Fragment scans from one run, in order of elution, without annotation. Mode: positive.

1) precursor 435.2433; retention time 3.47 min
m/z	Abund
106.0724	34
119.0823	35
130.9978	28
149.0115	35
161.1350	26
169.0098	28
181.0530	24
187.0355	22
204.0769	22
205.0589	40
226.8181	22
227.8112	27
233.0828	24
235.0954	24
253.0755	24
254.0928	24
255.0708	39
256.0220	24
275.0744	26
281.1010	32
285.0049	27
289.1488	27
300.0789	40
301.1486	37
309.2104	42
315.0891	30
343.6502	25
349.1770	23
355.1710	27
355.8915	33
364.2292	28
373.0169	29
420.2305	22
433.1835	20
433.2237	29
435.2368	100

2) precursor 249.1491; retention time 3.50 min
m/z	Abund
91.0521	69
107.0894	36
109.0652	66
144.0659	42
146.9996	83
160.0506	25
165.9961	62
173.0670	75
176.0835	72
177.0455	100
189.0933	52
202.0833	69
203.1314	78
205.9205	59
207.0902	23
209.0076	72
214.9851	31
229.0867	50
230.1210	56
240.0492	77
247.0712	31

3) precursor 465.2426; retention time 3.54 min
m/z	Abund
153.0985	87
179.0690	51
181.0504	76
210.0850	54
213.0578	57
225.1130	46
237.0065	57
248.8323	40
251.1166	58
265.0998	100
273.0254	39
284.1858	51
286.1383	47
292.2332	61
305.1680	40
315.0786	62
318.1061	39
325.1907	68
331.0847	43
335.1745	51
343.0277	62
351.2329	92
371.1055	76
407.2736	64
416.7134	50
417.1075	64
417.2742	40
426.1340	65
433.1215	54
446.2365	57
447.2165	57
451.1982	72
451.2658	43
463.2221	72
463.2683	90
463.3175	56

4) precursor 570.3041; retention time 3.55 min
m/z	Abund
105.0725	45
153.0837	40
184.0728	40
204.0799	59
211.0727	46
233.0343	48
235.0223	41
255.0995	43
305.1368	43
309.1686	60
323.0410	53
347.1683	41
351.1471	43
355.2987	41
356.1169	43
362.1851	45
386.1214	56
394.1400	55
471.0384	55
485.6668	46
492.6562	72
496.4889	59
526.5090	79
532.7805	53
535.5032	47
543.4999	46
545.9644	43
551.3735	52
553.1038	56
555.1229	43
567.2385	43
567.3157	100
568.3130	81
568.3956	47
570.2990	87
570.3063	79

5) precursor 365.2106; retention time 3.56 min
m/z	Abund
77.0766	36
139.0771	51
149.0917	39
165.0897	49
167.0748	94
181.0825	75
207.1360	42
210.0533	43
211.1479	53
213.0462	40
221.0795	38
237.1076	35
244.1493	35
249.1495	34
251.1229	44
255.0836	52
260.7629	32
291.1693	32
295.0500	38
299.0905	40
300.1515	57
304.1503	35
305.0186	42
307.1494	87
318.0991	56
322.0796	46
347.1423	43
347.1811	33
348.1850	58
349.1697	68
349.2032	32
357.0940	45
363.1387	66
363.1789	96
363.2118	100
363.2729	36

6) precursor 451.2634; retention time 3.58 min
m/z	Abund
96.0408	37
122.0388	39
143.1026	60
185.0622	53
193.1182	47
195.1645	41
207.0645	53
227.0671	53
227.0929	43
245.1419	51
256.9177	40
265.1161	52
268.0209	49
291.1456	46
297.1115	45
299.1078	36
313.1354	36
325.1549	39
342.1328	45
358.7017	34
361.0726	40
362.2685	40
363.2009	44
392.9241	63
393.1845	32
395.1956	34
402.1253	47
413.2757	93
416.0232	67
417.2256	34
418.1895	43
419.4520	59
439.9698	46
448.2273	40
449.2490	41
451.2648	100

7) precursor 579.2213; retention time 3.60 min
m/z	Abund
167.0725	68
188.1012	52
196.0495	71
209.0842	64
231.0789	48
250.0738	49
255.0454	58
261.0361	61
279.0960	48
281.1110	51
305.0394	59
307.1667	51
323.1268	61
335.6738	65
337.1594	60
338.1870	49
339.1190	53
340.1367	100
371.1476	55
391.2020	58
415.1426	62
417.1458	82
459.1972	52
463.2746	53
505.3611	60
513.3106	60
514.2940	68
533.6580	58
546.8499	49
564.8804	87
566.3050	55
572.3164	49
572.8402	51
577.2545	58
577.3071	69
577.3481	66

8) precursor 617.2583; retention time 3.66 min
m/z	Abund
105.0704	25
130.0496	17
133.0327	23
145.1068	21
157.0928	20
165.0896	29
181.0529	28
188.1066	27
194.0649	16
203.8893	18
223.0752	18
225.0591	20
245.0949	22
251.0912	19
293.1045	21
299.2038	24
314.1783	19
321.1585	18
340.0815	22
345.1279	21
354.0953	20
375.0991	17
380.2233	18
407.1206	22
411.2953	19
441.1682	20
442.1498	19
449.2132	20
485.2039	21
521.1719	17
532.7341	21
565.2018	17
608.2358	20
613.6959	29
615.2427	58
617.2618	100

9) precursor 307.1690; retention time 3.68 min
m/z	Abund
99.0428	34
114.9492	15
115.0602	52
120.9966	54
121.0163	38
121.0623	19
131.0547	43
139.0723	14
174.0710	57
178.9969	40
191.1484	36
213.1303	28
217.1673	36
227.1748	40
235.0923	48
237.0247	39
245.1074	26
245.1510	45
276.9390	34
286.0775	35
287.1387	36
289.1318	14
290.9314	41
291.1996	7
291.2574	41
292.1615	13
297.1454	32
305.1615	51
305.2026	31
307.1722	100

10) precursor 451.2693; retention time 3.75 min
m/z	Abund
123.0875	14
145.0996	18
155.0697	14
207.0644	21
207.1388	15
221.0232	14
222.1608	14
225.1100	16
266.0987	18
269.1459	18
284.9814	21
285.1125	15
309.1860	16
310.1210	15
323.1912	13
357.1203	14
373.1862	19
375.1378	23
391.2144	17
393.2396	14
403.1074	17
409.1361	15
412.9681	18
413.2553	14
414.2187	15
418.6982	14
431.1068	19
431.2515	18
432.1280	14
434.2819	20
435.2652	20
439.7651	19
448.1639	16
449.2132	14
449.2596	23
451.2648	100

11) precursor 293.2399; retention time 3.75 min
m/z	Abund
135.1159	15
142.1234	15
152.0636	13
160.1339	100
161.0996	15
161.1379	17
165.0871	7
173.9793	11
191.0907	15
207.2420	11
211.0784	16
211.1739	19
232.0237	15
235.1290	17
249.1118	15
251.0846	20
252.1173	18
258.8703	12
273.2143	20
276.2078	18
277.1147	17
278.1227	6
291.1523	14
293.2432	32

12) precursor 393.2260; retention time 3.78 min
m/z	Abund
112.0468	21
114.0399	21
123.1205	25
144.0802	16
145.0708	20
147.0430	18
149.0284	17
177.9869	18
202.9413	16
203.1384	20
211.0060	16
213.0838	12
230.9790	21
245.0825	15
252.1550	15
269.1915	15
279.1566	19
335.1743	24
336.2244	17
341.2716	14
350.0737	26
355.2234	16
357.2085	18
359.2480	20
361.1856	24
365.1944	17
370.1819	21
373.1513	16
375.1877	23
376.1983	18
376.8162	13
377.2258	15
390.3127	17
391.1665	24
391.2061	13
393.2212	100

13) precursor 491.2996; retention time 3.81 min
m/z	Abund
102.0650	95
107.9230	80
117.0928	75
119.0845	66
130.0542	100
141.0908	69
153.0886	59
199.1236	88
218.1303	76
235.7427	61
241.1140	63
243.1532	64
247.1618	63
249.1085	61
265.1681	78
269.1328	88
294.8481	90
295.1968	71
324.0861	83
353.1897	69
353.2159	69
363.1248	73
375.1454	66
384.1294	95
410.9927	73
423.1401	69
425.1525	83
426.8653	63
429.0844	66
471.3018	63
474.1834	61
476.1272	85
489.2143	100
489.3355	59

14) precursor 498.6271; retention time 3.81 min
m/z	Abund
122.9550	32
124.0785	35
134.0851	34
162.0609	28
176.1172	37
188.1066	30
199.1208	35
203.1086	29
232.1297	30
234.0865	33
245.0015	26
245.1479	26
254.1435	30
255.1121	31
261.1324	26
314.8630	32
323.1768	28
327.0233	29
354.8710	32
358.1400	26
396.9895	29
405.1556	34
408.1534	26
437.2229	26
439.1850	36
441.1469	100
442.4775	37
446.2783	28
462.6535	30
469.5535	26
472.2050	32
478.2830	35
481.2864	26
483.9513	29
496.3263	46
496.9537	39

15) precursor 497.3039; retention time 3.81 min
m/z	Abund
115.0709	44
166.0905	71
169.8202	46
185.0810	44
193.1539	44
210.1167	66
234.9672	55
239.0850	56
240.0769	43
243.1516	43
252.1551	48
260.0402	44
265.1613	42
269.0903	53
271.0984	55
272.0988	42
277.0948	57
287.1590	57
297.1112	57
314.8524	75
321.1586	42
337.1593	59
339.1537	43
379.2151	47
386.1368	43
393.2079	48
449.1754	43
459.1416	43
459.3037	43
462.9660	51
474.2831	43
477.2391	45
490.9348	47
491.2958	59
494.2203	45
495.2773	100

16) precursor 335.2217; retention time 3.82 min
m/z	Abund
111.8678	62
131.0775	26
137.0566	65
147.1226	65
156.1147	98
199.0900	12
201.1620	53
203.1256	67
213.9916	47
244.9989	58
248.1389	70
248.2330	70
251.0975	79
253.1388	61
258.0384	8
268.1379	86
271.0788	59
291.2031	73
292.1275	88
292.1683	86
293.1046	61
293.1386	76
293.2988	24
293.9979	58
300.1651	100
300.9103	73
317.1661	55
318.2408	56
333.1243	68
333.1651	51
333.1912	36
333.2008	74
333.2534	68

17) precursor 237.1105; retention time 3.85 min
m/z	Abund
128.9852	39
137.0497	46
143.0097	28
163.9818	29
170.1498	24
189.0851	35
189.9947	47
201.1593	17
211.0958	28
213.0984	39
221.1238	48
226.1144	20
234.8362	35
235.1326	44
237.1093	100

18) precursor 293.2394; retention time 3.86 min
m/z	Abund
127.0758	47
139.8314	32
142.1216	93
159.8769	39
160.1319	100
165.1306	34
194.1122	51
203.0860	32
206.0347	44
209.1198	52
209.9725	56
210.8183	18
211.1710	42
223.0783	49
235.0894	50
235.1382	48
237.9540	41
249.1463	21
272.1120	44
274.2233	53
274.9887	14
275.1273	46
276.2111	46
291.1353	39
291.1639	44
291.2372	52
291.3560	17

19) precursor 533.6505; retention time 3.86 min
m/z	Abund
123.0852	48
126.0615	45
129.0915	43
190.1127	45
208.0966	43
217.1322	51
221.0765	45
243.1145	43
243.1610	60
245.1200	50
276.1581	45
277.0816	51
293.0569	43
303.1169	42
312.1148	50
321.0696	48
331.0955	46
333.1627	53
421.2920	55
443.2608	50
449.7282	43
467.2581	51
471.1636	57
481.2473	46
510.5055	48
513.2205	43
513.3151	83
518.1967	42
520.0143	52
521.0359	47
531.2576	100
531.9676	49
533.6511	58

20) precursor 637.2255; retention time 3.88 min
m/z	Abund
93.0684	22
101.0443	12
147.0768	19
151.9359	20
184.0807	16
187.0328	18
210.0878	13
231.0668	12
278.1791	14
295.1934	15
301.2211	29
303.0856	14
321.1016	15
333.1808	15
337.1922	18
341.6983	19
342.1988	15
345.1354	13
353.9906	16
360.0067	13
369.1259	14
422.1706	18
440.7629	16
453.1446	14
467.1246	19
482.2911	18
483.1394	12
493.0316	16
522.1766	15
534.3431	12
576.9054	14
591.3487	17
603.2597	12
628.6050	15
635.3702	14
637.2231	100

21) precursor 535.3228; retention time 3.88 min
m/z	Abund
102.0266	34
110.0734	39
125.0937	40
134.0838	39
177.1169	50
199.0283	44
242.0575	42
254.0325	44
261.1003	39
265.1678	37
273.1009	46
274.1840	34
281.1176	41
287.0343	38
296.1755	49
299.0835	39
325.2049	46
331.7040	35
335.1974	53
352.2255	35
363.6825	35
393.1172	40
394.1082	42
405.2678	35
443.1602	36
447.2795	48
463.2744	42
473.1137	39
480.2485	36
491.2039	35
494.2961	39
504.1270	43
529.2262	40
533.2860	57
533.3361	37
535.3254	100

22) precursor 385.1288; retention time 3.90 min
m/z	Abund
105.0746	39
110.0358	39
173.0565	37
199.1743	36
200.1923	38
207.1417	37
213.1096	46
215.0639	39
220.0579	48
220.0981	43
225.9946	39
227.1790	83
230.0515	42
237.0952	35
245.0763	40
249.0583	37
250.1053	36
251.0724	49
281.0776	54
284.1924	35
295.0977	68
323.0894	48
323.0999	42
323.2663	40
324.0862	43
325.8548	49
330.2378	48
336.8050	38
351.1209	43
351.2178	35
355.1170	57
357.1187	41
369.1322	89
369.2216	38
383.1589	56
383.2070	100

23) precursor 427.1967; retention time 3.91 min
m/z	Abund
115.0901	33
133.0512	34
184.9457	35
193.1180	28
209.1514	33
225.1130	27
249.0835	24
257.2111	28
261.0907	30
261.9922	28
265.1062	20
274.1148	27
281.9992	45
292.0596	24
301.0830	27
315.1845	25
344.1047	34
345.1946	23
348.6863	42
370.1054	31
370.9712	31
371.2242	32
383.2563	24
387.1817	30
387.2169	35
391.2491	22
395.2033	30
399.1932	23
408.1977	33
411.2067	29
425.0705	33
425.1115	25
425.1485	23
425.2147	42
425.2593	49
427.1932	100

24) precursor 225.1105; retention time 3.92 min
m/z	Abund
106.9658	25
117.0368	31
127.9026	27
134.1645	52
137.0613	48
141.0341	48
143.9608	38
147.0768	44
166.0858	6
182.0531	34
185.0973	43
187.0164	41
197.1013	39
205.1245	35
205.1587	37
207.0987	45
208.0436	11
209.0852	42
223.0782	44
223.1347	38
225.1124	100

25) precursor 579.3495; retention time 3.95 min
m/z	Abund
161.0566	28
199.1209	39
205.0931	29
221.1415	27
252.1614	42
265.1742	37
267.1579	26
276.1581	36
288.0365	30
301.2521	32
307.1457	27
309.1949	39
329.8544	35
331.6931	31
336.2285	31
363.2082	34
373.1668	26
381.2136	30
404.6630	34
416.1608	35
425.2099	32
449.2428	31
467.1417	40
485.0966	33
487.2115	28
502.1182	30
505.1731	28
535.2082	28
547.9392	28
563.2968	27
567.1765	34
576.2814	37
576.3701	37
577.2495	30
577.3230	46
579.3519	100

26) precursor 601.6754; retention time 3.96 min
m/z	Abund
109.0693	42
111.0841	39
131.0023	49
161.0516	42
166.0884	44
177.1275	57
207.0242	50
257.8210	50
288.0635	46
302.0782	40
302.1301	45
303.1514	66
356.1280	40
378.2198	47
462.2726	55
464.2729	40
493.2843	42
526.6609	51
536.9914	49
548.2001	43
563.2638	48
569.6769	42
575.1953	38
580.0356	48
598.3702	76
599.3427	43
599.6830	100
599.8722	40
600.0178	87
601.6695	51

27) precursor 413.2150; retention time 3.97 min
m/z	Abund
105.8716	24
137.0846	19
141.0932	33
166.0858	22
171.9874	19
185.0621	19
205.1330	18
250.0140	26
270.1262	19
275.0909	23
277.1412	16
311.1205	22
340.1293	21
342.1362	11
350.9419	15
359.1803	18
364.0469	28
365.8565	24
370.0020	18
370.1667	16
370.1973	11
371.0133	19
372.9631	11
377.2356	22
377.2645	16
393.2671	21
395.2428	14
397.2632	14
409.9566	22
411.1703	19
411.2066	20
411.2454	22
411.2793	14
411.3088	21
411.3433	19
413.2122	100

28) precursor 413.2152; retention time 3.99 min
m/z	Abund
87.9906	13
130.0406	16
137.0590	12
164.1755	14
165.1255	13
185.1298	15
193.0489	16
195.1116	18
211.0813	14
222.0569	16
252.1804	11
256.1207	16
285.1931	11
299.1149	16
307.7110	17
311.2259	12
334.2569	13
335.8707	16
339.2344	15
342.1141	16
344.1859	19
353.2646	10
365.1641	16
366.7669	14
367.1786	17
375.1686	10
375.2341	16
377.2027	11
383.2602	19
385.1364	11
395.2389	15
410.3314	16
411.2077	18
411.2578	21
411.3409	16
413.2167	100

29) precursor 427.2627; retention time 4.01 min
m/z	Abund
141.9597	21
161.0238	12
193.1208	14
197.0818	12
207.1417	12
211.1275	21
216.1275	20
242.1473	23
287.0343	20
295.1900	16
296.0557	22
305.9193	16
321.1837	18
329.0995	15
333.3007	18
334.2896	14
337.8832	12
338.1650	20
339.1281	16
344.2228	13
351.2092	17
356.1168	19
365.0995	20
365.1717	17
379.1300	23
387.0486	14
395.1202	18
395.2666	23
405.3680	13
408.2459	19
415.1872	16
424.2708	19
425.2134	21
425.2293	26
425.2441	15
427.2659	100

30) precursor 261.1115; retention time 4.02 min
m/z	Abund
97.0654	28
123.0122	34
147.0816	23
148.1019	3
149.1257	21
166.9718	9
174.1263	28
201.9899	34
212.1408	23
223.0545	25
261.1108	100

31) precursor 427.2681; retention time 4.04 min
m/z	Abund
107.0811	12
131.0547	12
169.0975	6
205.1273	9
221.1416	7
227.0669	13
257.0962	12
260.0403	10
265.1419	9
297.1696	8
309.1825	12
313.1669	9
315.1739	10
335.1161	8
336.1297	8
340.0963	8
345.6828	13
351.2552	10
365.1261	11
372.4253	8
373.3053	6
375.2335	8
385.1872	8
390.6825	9
393.2001	8
393.2751	7
401.1200	8
405.8048	10
409.2191	7
411.2551	12
412.1515	14
425.2130	14
425.2601	11
425.2925	11
425.3537	7
427.2670	100

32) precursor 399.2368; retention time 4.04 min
m/z	Abund
110.8535	29
116.0659	28
137.1312	20
151.0126	23
164.0430	18
207.9186	19
210.0504	28
217.8864	35
219.1396	20
238.1014	28
245.0265	27
248.9139	16
289.2199	25
301.0726	16
301.1140	17
305.1367	25
312.1429	18
329.1068	24
332.9920	22
340.6654	25
347.2201	19
351.1396	11
353.2422	34
356.0642	34
363.2591	34
364.2672	25
365.2326	18
373.2053	25
379.1881	27
380.2972	22
382.2751	9
383.2407	19
388.9733	23
397.1760	38
397.2194	41
399.2378	100

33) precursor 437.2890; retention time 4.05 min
m/z	Abund
123.0411	21
165.0871	18
177.0533	28
184.9457	21
199.1350	23
202.0635	17
207.0987	23
213.1217	24
224.1347	24
229.1830	14
238.7682	17
276.1978	23
277.1512	22
279.1525	10
288.0805	23
290.2429	13
308.1336	22
310.1315	31
345.1576	20
350.0552	25
369.0916	29
378.1503	16
383.2524	22
392.1156	17
399.1455	18
399.3722	24
410.1339	19
416.1366	30
417.2700	19
417.3188	22
417.4123	10
418.2340	30
419.2847	16
435.1882	18
435.2317	50
435.2703	100

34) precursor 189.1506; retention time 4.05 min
m/z	Abund
97.1065	31
105.9986	23
107.0873	45
125.0975	100
126.0191	60
136.9682	33
141.1050	39
143.1061	43
144.1089	41
147.9736	49
149.0431	36
149.9628	30
152.9655	57
171.1324	53
173.2110	28

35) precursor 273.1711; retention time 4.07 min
m/z	Abund
94.1312	34
97.0713	63
128.0625	63
135.0812	13
158.9573	46
166.0602	45
171.0804	100
171.1038	42
183.0884	67
189.1042	37
211.0755	35
211.0957	26
217.1410	35
218.1539	30
271.1024	42
273.1718	49

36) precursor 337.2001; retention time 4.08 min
m/z	Abund
85.0034	4
87.8674	2
143.8224	4
153.0911	21
160.1337	15
162.1318	18
187.0954	21
189.0960	27
194.0983	11
200.9138	2
204.1168	13
209.1112	16
222.0006	17
245.0059	23
247.0712	16
249.1494	16
260.0756	16
277.1478	22
303.1723	16
320.1894	15
321.1551	12
321.2051	11
335.1837	20
335.2154	16
335.2874	13
337.1981	100

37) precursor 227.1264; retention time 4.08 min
m/z	Abund
95.0853	41
113.9762	15
143.9346	28
151.0346	26
184.0537	42
184.1779	16
186.9593	33
191.0412	37
208.0851	4
211.1709	27
216.0982	8
219.0984	43
225.1151	73
227.1255	100

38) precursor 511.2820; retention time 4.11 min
m/z	Abund
107.0873	41
150.1042	44
161.1299	43
163.0784	36
165.1229	39
167.1056	32
174.0265	46
199.1462	37
213.1275	45
222.1459	33
233.1527	44
234.0743	41
235.8039	33
243.1641	33
250.1556	32
251.1197	32
267.1157	40
271.2755	32
273.1404	34
289.0609	49
292.0936	43
292.1582	41
307.1841	34
331.1352	35
366.9536	35
376.1174	38
387.2130	32
407.1931	32
426.1421	50
432.3348	37
450.0321	47
455.9916	39
508.2604	32
508.3172	39
508.8566	32
509.2726	100

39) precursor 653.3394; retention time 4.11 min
m/z	Abund
129.1073	67
179.0636	60
187.1063	61
243.1430	54
267.1678	65
289.1353	53
308.1056	72
323.0910	62
324.2044	57
327.6895	65
337.1593	62
354.2303	61
385.2341	70
387.1460	57
416.1366	54
442.2683	58
451.2685	63
463.2659	54
527.6982	71
528.2515	53
530.1926	67
537.1991	61
538.1682	56
550.3177	57
597.9535	54
603.1816	65
604.7613	53
621.1927	54
623.3224	87
623.7199	60
632.8333	71
639.3279	71
650.3491	100
650.7121	62
651.3243	54
651.3771	57

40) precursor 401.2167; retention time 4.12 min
m/z	Abund
89.1236	5
104.0043	21
131.0046	30
181.0476	34
181.0851	25
181.1119	34
187.0627	31
192.0741	36
209.0766	16
219.0601	40
224.9816	29
225.1786	23
229.2643	18
231.1061	31
233.1588	39
243.1206	38
245.0607	37
294.3017	25
295.0464	27
311.1873	11
322.2259	28
332.6942	39
345.2500	33
363.2234	30
367.1328	39
367.2053	23
367.2472	23
382.1934	33
382.2362	47
383.1472	34
383.3342	33
384.2192	29
390.4249	4
398.1403	39
399.1506	66
401.2107	100

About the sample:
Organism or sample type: Homo sapiens
Instrument: maXis
Material: skin swab
Extract: ethanol-water (1:1)
Clinical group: healthy
Method: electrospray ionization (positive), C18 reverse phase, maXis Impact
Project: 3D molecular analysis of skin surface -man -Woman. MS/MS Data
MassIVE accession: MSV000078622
